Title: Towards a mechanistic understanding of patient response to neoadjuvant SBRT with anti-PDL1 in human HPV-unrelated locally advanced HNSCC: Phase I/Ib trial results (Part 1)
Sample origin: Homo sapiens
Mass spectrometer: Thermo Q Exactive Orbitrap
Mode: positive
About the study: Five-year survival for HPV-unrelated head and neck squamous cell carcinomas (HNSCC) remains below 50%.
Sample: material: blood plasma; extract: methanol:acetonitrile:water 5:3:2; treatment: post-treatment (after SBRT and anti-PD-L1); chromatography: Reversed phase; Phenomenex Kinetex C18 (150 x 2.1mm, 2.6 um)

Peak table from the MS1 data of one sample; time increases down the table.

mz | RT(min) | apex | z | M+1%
203.052 | 1.43 | 2.8e4 | - | -
151.087 | 1.43 | 2.7e4 | - | -
73.066 | 1.44 | 2.6e4 | - | -
411.093 | 1.44 | 3.1e4 | - | -
133.101 | 1.45 | 2.9e4 | - | -
135.117 | 1.46 | 4.1e4 | - | -
140.996 | 1.46 | 3.6e4 | - | -
201.148 | 1.46 | 3.3e4 | - | -
125.024 | 1.46 | 3.2e4 | - | -
202.029 | 1.46 | 3.1e4 | - | -
241.179 | 1.46 | 2.8e4 | - | -
102.971 | 1.46 | 3.7e4 | - | -
447.117 | 1.47 | 2.9e4 | - | -
253.216 | 1.47 | 2.6e4 | - | -
99.532 | 1.48 | 1.7e5 | - | -
173.078 | 1.48 | 9.4e4 | - | -
133.050 | 1.48 | 3.7e4 | - | -
126.046 | 1.48 | 3.4e4 | - | -
200.092 | 1.48 | 3.0e4 | - | -
102.013 | 1.48 | 3.0e4 | - | -
230.982 | 1.48 | 3.0e4 | - | -
212.092 | 1.48 | 2.8e4 | - | -
143.081 | 1.48 | 2.8e4 | - | -
172.169 | 1.48 | 2.8e4 | - | -
98.513 | 1.48 | 2.7e5 | - | -
128.951 | 1.48 | 1.5e5 | - | -
157.083 | 1.48 | 8.5e4 | - | -
200.995 | 1.48 | 6.7e4 | - | -
69.034 | 1.48 | 5.5e4 | - | -
189.959 | 1.48 | 4.3e4 | - | -
80.025 | 1.48 | 3.9e4 | - | -
241.104 | 1.48 | 3.8e4 | - | -
73.029 | 1.48 | 3.6e4 | - | -
520.139 | 1.48 | 2.9e4 | - | -
109.076 | 1.49 | 3.4e4 | - | -
205.107 | 1.49 | 3.2e4 | - | -
75.045 | 1.49 | 3.2e4 | - | -
118.065 | 1.49 | 2.9e4 | - | -
111.969 | 1.49 | 2.9e4 | - | -
174.957 | 1.49 | 2.7e4 | - | -
166.097 | 1.49 | 2.6e4 | - | -
159.065 | 1.49 | 3.5e4 | - | -
171.065 | 1.49 | 3.3e4 | - | -
150.077 | 1.49 | 3.3e4 | - | -
140.034 | 1.50 | 3.6e4 | - | -
201.112 | 1.50 | 3.2e4 | - | -
130.159 | 1.51 | 3.3e4 | - | -
158.986 | 1.53 | 3.3e4 | - | -
110.009 | 1.53 | 3.2e4 | - | -
168.055 | 1.53 | 2.9e4 | - | -
112.067 | 1.54 | 3.5e4 | - | -
81.034 | 1.54 | 3.4e4 | - | -
204.123 | 1.54 | 3.3e4 | - | -
186.112 | 1.54 | 3.2e4 | - | -
125.043 | 1.54 | 3.2e4 | - | -
193.122 | 1.54 | 2.9e4 | - | -
174.128 | 1.54 | 2.6e4 | - | -
332.119 | 1.55 | 2.2e5 | - | -
200.972 | 1.55 | 2.2e5 | - | -
198.097 | 1.55 | 1.7e5 | - | -
180.087 | 1.55 | 1.6e5 | - | -
146.053 | 1.55 | 1.1e5 | - | -
533.938 | 1.55 | 8.8e4 | - | -
167.998 | 1.55 | 8.2e4 | - | -
97.029 | 1.55 | 7.9e4 | - | -
185.023 | 1.55 | 7.0e4 | - | -
154.967 | 1.55 | 4.5e4 | - | -
220.118 | 1.55 | 4.4e4 | - | -
113.096 | 1.55 | 3.3e4 | - | -
334.116 | 1.55 | 3.3e4 | - | -
201.148 | 1.55 | 3.2e4 | - | -
94.066 | 1.55 | 3.2e4 | - | -
76.076 | 1.55 | 3.1e4 | - | -
141.102 | 1.55 | 3.1e4 | - | -
115.087 | 1.55 | 3.0e4 | - | -
203.052 | 1.55 | 3.0e4 | - | -
88.113 | 1.55 | 3.0e4 | - | -
129.091 | 1.55 | 2.9e4 | - | -
120.066 | 1.55 | 2.8e4 | - | -
202.029 | 1.55 | 2.6e4 | - | -
198.112 | 1.55 | 2.6e4 | - | -
227.102 | 1.55 | 3.6e4 | - | -
217.106 | 1.56 | 3.5e4 | - | -
510.862 | 1.56 | 5.4e4 | - | -
167.977 | 1.56 | 3.7e4 | - | -
109.023 | 1.58 | 3.6e4 | - | -
101.035 | 1.59 | 3.9e4 | - | -
217.998 | 1.59 | 2.4e4 | - | -
316.092 | 1.60 | 4.6e4 | - | -
221.117 | 1.61 | 3.2e4 | - | -
139.982 | 1.61 | 2.8e5 | - | -
186.956 | 1.61 | 1.9e5 | - | -
176.972 | 1.61 | 1.8e5 | - | -
148.977 | 1.61 | 1.0e5 | - | -
130.966 | 1.61 | 6.6e4 | - | -
299.258 | 1.61 | 5.8e4 | - | -
224.011 | 1.61 | 3.6e4 | - | -
230.982 | 1.61 | 3.5e4 | - | -
374.097 | 1.61 | 3.2e4 | - | -
335.977 | 1.61 | 2.8e4 | - | -
129.091 | 1.61 | 2.7e4 | - | -
100.510 | 1.61 | 2.6e4 | - | -
204.967 | 1.62 | 4.5e4 | - | -
169.046 | 1.62 | 4.0e4 | - | -
138.986 | 1.62 | 2.6e4 | - | -
133.101 | 1.62 | 2.5e4 | - | -
828.784 | 1.62 | 3.1e4 | - | -
214.004 | 1.63 | 5.8e4 | - | -
171.993 | 1.64 | 1.8e5 | - | -
111.985 | 1.64 | 5.0e4 | - | -
241.179 | 1.64 | 3.5e4 | - | -
181.988 | 1.64 | 2.9e4 | - | -
121.040 | 1.64 | 2.9e4 | - | -
143.081 | 1.64 | 2.8e4 | - | -
315.092 | 1.64 | 2.1e5 | - | -
162.998 | 1.64 | 5.4e4 | - | -
205.107 | 1.64 | 3.2e4 | - | -
97.065 | 1.64 | 2.9e4 | - | -
125.043 | 1.64 | 2.8e4 | - | -
152.107 | 1.64 | 2.7e4 | - | -
505.907 | 1.65 | 2.5e5 | - | -
658.740 | 1.65 | 7.7e4 | - | -
263.149 | 1.65 | 3.6e4 | - | -
156.966 | 1.65 | 3.2e4 | - | -
182.117 | 1.65 | 2.8e4 | - | -
115.087 | 1.65 | 2.7e4 | - | -
114.972 | 1.65 | 8.3e4 | - | -
712.752 | 1.65 | 4.8e4 | - | -
188.092 | 1.65 | 3.6e4 | - | -
194.117 | 1.66 | 8.5e4 | - | -
157.049 | 1.66 | 3.0e4 | - | -
195.102 | 1.67 | 4.2e4 | - | -
595.136 | 1.67 | 3.8e4 | - | -
186.112 | 1.67 | 3.1e4 | - | -
391.284 | 1.68 | 4.5e4 | - | -
225.185 | 1.68 | 3.6e4 | - | -
210.112 | 1.68 | 3.5e4 | - | -
169.097 | 1.68 | 3.2e4 | - | -
190.107 | 1.68 | 3.1e4 | - | -
686.180 | 1.68 | 2.9e4 | - | -
715.702 | 1.68 | 2.7e4 | - | -
464.131 | 1.68 | 1.6e5 | - | -
731.703 | 1.68 | 1.4e5 | - | -
745.868 | 1.68 | 4.3e4 | - | -
204.123 | 1.68 | 4.0e4 | - | -
317.090 | 1.68 | 3.5e4 | - | -
705.211 | 1.68 | 3.3e4 | - | -
227.022 | 1.68 | 2.5e4 | - | -
355.069 | 1.69 | 2.0e5 | - | -
358.113 | 1.69 | 1.9e5 | - | -
687.864 | 1.69 | 1.2e5 | - | -
117.091 | 1.69 | 1.0e5 | - | -
241.216 | 1.69 | 9.4e4 | - | -
481.157 | 1.69 | 9.1e4 | - | -
152.128 | 1.69 | 6.8e4 | - | -
672.830 | 1.69 | 6.8e4 | - | -
380.094 | 1.69 | 5.5e4 | - | -
269.247 | 1.69 | 4.1e4 | - | -
228.232 | 1.69 | 3.4e4 | - | -
466.129 | 1.69 | 3.2e4 | - | -
714.702 | 1.69 | 1.5e5 | - | -
698.728 | 1.69 | 1.1e5 | - | -
356.384 | 1.69 | 6.6e4 | - | -
364.370 | 1.69 | 6.1e4 | - | -
716.700 | 1.69 | 4.9e4 | - | -
539.146 | 1.69 | 4.4e4 | - | -
183.065 | 1.69 | 4.1e4 | - | -
211.133 | 1.69 | 3.4e4 | - | -
447.099 | 1.69 | 3.2e4 | - | -
539.867 | 1.70 | 1.6e5 | - | -
167.081 | 1.70 | 4.8e4 | - | -
541.865 | 1.70 | 4.2e4 | - | -
197.117 | 1.70 | 4.1e4 | - | -
374.098 | 1.70 | 3.8e4 | - | -
357.066 | 1.70 | 3.5e4 | - | -
145.041 | 1.70 | 3.5e4 | - | -
121.029 | 1.70 | 3.3e4 | - | -
200.092 | 1.70 | 3.2e4 | - | -
674.808 | 1.70 | 2.6e5 | - | -
243.099 | 1.70 | 1.5e5 | - | -
640.807 | 1.70 | 1.5e5 | - | -
623.015 | 1.70 | 1.3e5 | - | -
631.383 | 1.70 | 1.1e5 | - | -
640.772 | 1.70 | 1.1e5 | - | -
359.903 | 1.70 | 1.0e5 | - | -
673.847 | 1.70 | 6.9e4 | - | -
120.081 | 1.70 | 6.8e4 | - | -
538.146 | 1.70 | 6.4e4 | - | -
356.069 | 1.70 | 6.0e4 | - | -
731.854 | 1.70 | 5.4e4 | - | -
447.117 | 1.70 | 5.3e4 | - | -
673.812 | 1.71 | 3.3e5 | - | -
185.128 | 1.71 | 3.3e5 | 1 | 22
233.055 | 1.71 | 2.6e5 | - | -
318.959 | 1.71 | 2.5e5 | - | -
622.992 | 1.71 | 1.5e5 | - | -
633.752 | 1.71 | 1.4e5 | - | -
641.737 | 1.71 | 1.4e5 | - | -
632.234 | 1.71 | 1.4e5 | - | -
759.696 | 1.71 | 1.4e5 | - | -
